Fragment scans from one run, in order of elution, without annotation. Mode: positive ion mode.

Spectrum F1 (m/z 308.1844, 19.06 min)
peak_mz,Rel. Int.
92.0470,0.04
105.0683,0.05
106.0564,0.04
107.0468,1.00
108.0503,0.07
109.0705,0.04
262.1402,0.05
273.1876,0.07
274.1895,0.05
289.1839,0.11
290.1814,0.08
291.1913,0.36
292.0721,0.05
292.2046,0.05
293.0757,0.06

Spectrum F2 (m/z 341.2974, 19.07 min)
peak_mz,Rel. Int.
105.0666,0.03
107.0824,0.06
132.0771,0.03
254.0834,0.03
261.0426,0.03
267.0995,0.06
270.2511,0.03
276.1587,0.03
282.0981,0.07
283.0978,0.07
295.1183,0.04
305.1545,0.03
305.2359,0.04
310.0822,0.04
311.1179,0.05
312.0958,0.24
313.3213,0.03
321.2284,0.03
324.1302,0.04
331.2074,0.04
339.2602,0.10
341.2948,1.00

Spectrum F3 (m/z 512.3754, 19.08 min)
peak_mz,Rel. Int.
121.0707,0.44
276.0656,0.50
285.0996,0.62
302.1555,0.46
331.2093,0.44
337.2308,0.68
343.1594,0.48
348.1584,0.49
361.1985,0.48
398.2781,0.60
403.2319,0.47
459.3573,0.50
460.2748,1.00
469.1692,0.49
475.2459,0.50
478.2600,0.47
479.2609,0.61
486.1457,0.53
495.2874,0.59
497.1424,0.46
510.1560,0.89
510.2991,0.98

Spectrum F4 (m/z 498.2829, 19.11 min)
peak_mz,Rel. Int.
105.0708,0.03
110.0578,0.03
130.0620,0.03
282.1310,0.03
285.0826,0.03
314.0706,0.03
323.1546,0.02
343.1197,0.03
350.0869,0.03
355.2674,0.03
424.1972,0.03
427.3228,0.06
428.3319,0.04
445.3339,0.06
446.3371,0.04
452.0502,0.06
454.0372,0.04
479.1677,0.04
480.1876,0.18
481.1881,0.05
496.2078,0.05
498.2802,1.00

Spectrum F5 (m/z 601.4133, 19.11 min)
peak_mz,Rel. Int.
100.0349,0.08
102.0916,0.14
105.0726,0.07
301.1345,0.05
383.2888,1.00
384.2958,0.20
601.4172,0.13

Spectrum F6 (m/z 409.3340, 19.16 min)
peak_mz,Rel. Int.
130.1584,0.12
271.2194,1.00
272.2197,0.20
273.2098,0.05
355.2575,0.07
372.2679,0.04
373.2610,0.05

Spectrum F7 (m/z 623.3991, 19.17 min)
peak_mz,Rel. Int.
120.0783,0.05
130.0518,0.05
286.0502,0.05
288.1190,0.05
302.1087,0.07
309.2168,0.05
323.2564,0.06
335.2137,0.11
339.2231,0.05
349.1988,0.06
355.1789,0.05
369.1451,0.06
372.1428,0.07
384.0798,0.05
411.2720,0.08
452.2775,0.06
523.3723,0.05
564.2795,0.05
620.2499,0.05
620.4124,0.17
621.4158,0.22
623.3948,1.00

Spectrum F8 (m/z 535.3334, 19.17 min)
peak_mz,Rel. Int.
105.0713,1.00
111.0441,0.33
302.1043,0.34
311.1401,0.30
316.1588,0.30
341.0952,0.39
354.2072,0.32
356.2021,0.38
358.1281,0.33
369.2421,0.42
371.0837,0.30
371.2581,0.55
419.0703,0.29
462.2948,0.31
475.0938,0.29
483.3120,0.30
484.3465,0.38
502.1369,0.33
502.3385,0.52
519.1948,0.37
520.2313,0.31
533.3048,0.67

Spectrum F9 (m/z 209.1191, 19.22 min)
peak_mz,Rel. Int.
94.0563,0.14
98.0526,0.36
107.0418,0.10
108.0836,0.10
109.0799,0.16
110.0423,0.19
113.0420,0.14
114.9722,0.04
115.0516,1.00
117.0483,0.07
119.0845,0.21
127.0818,0.10
129.0385,0.09
138.1434,0.15
140.0463,0.43
150.1325,0.14
154.0652,0.16
155.1476,0.07
163.1388,0.13
167.1466,0.14
168.0658,0.11
169.0738,0.11

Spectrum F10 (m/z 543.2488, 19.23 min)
peak_mz,Rel. Int.
105.0690,0.25
259.1180,0.11
275.1216,0.13
286.0911,0.12
298.1006,0.11
323.0674,0.12
340.1224,0.14
342.0898,0.12
353.0430,0.11
358.1305,0.14
398.1341,0.16
412.0914,0.12
414.3005,1.00
415.3022,0.39
458.0301,0.11
483.2450,0.11
497.2429,0.99
498.2451,0.37
499.2403,0.13
500.2238,0.11
540.3095,0.13
541.3160,0.21

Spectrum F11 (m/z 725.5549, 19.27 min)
peak_mz,Rel. Int.
100.0358,0.19
102.0885,0.09
263.0717,0.10
282.2809,0.31
290.1300,0.08
298.2789,0.09
331.2324,0.27
333.2254,0.07
345.2472,0.55
346.2466,0.18
361.2453,0.12
377.2087,0.07
381.3079,0.20
391.2114,0.07
397.1523,0.08
411.2739,0.08
427.2460,0.07
500.4174,0.08
577.1570,0.07
581.4105,0.17
723.2851,0.11
725.5576,1.00

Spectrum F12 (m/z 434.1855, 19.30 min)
peak_mz,Rel. Int.
115.0533,0.10
130.0621,0.36
131.0652,0.06
132.0799,0.05
142.0663,0.25
143.0720,0.05
144.0751,0.04
160.0701,0.07
256.0996,0.19
257.1079,0.27
258.1107,0.11
259.1245,1.00
260.1244,0.18
270.1144,0.05
271.1189,0.07
273.1371,0.11
317.1295,0.40
318.1272,0.07

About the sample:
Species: Bacteria (unidentified marine isolate)
Instrument: micrOTOF-Q II
Preparation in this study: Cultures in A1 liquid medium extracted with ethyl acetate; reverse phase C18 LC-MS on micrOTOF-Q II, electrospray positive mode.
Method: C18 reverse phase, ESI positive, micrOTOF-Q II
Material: bacterial culture extract
Medium: A1 liquid medium
Insecticidal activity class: C
Extract: ethyl acetate
Setting: cnidarian-associated
Title: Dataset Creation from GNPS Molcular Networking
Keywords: Marine, Bacteria
Repository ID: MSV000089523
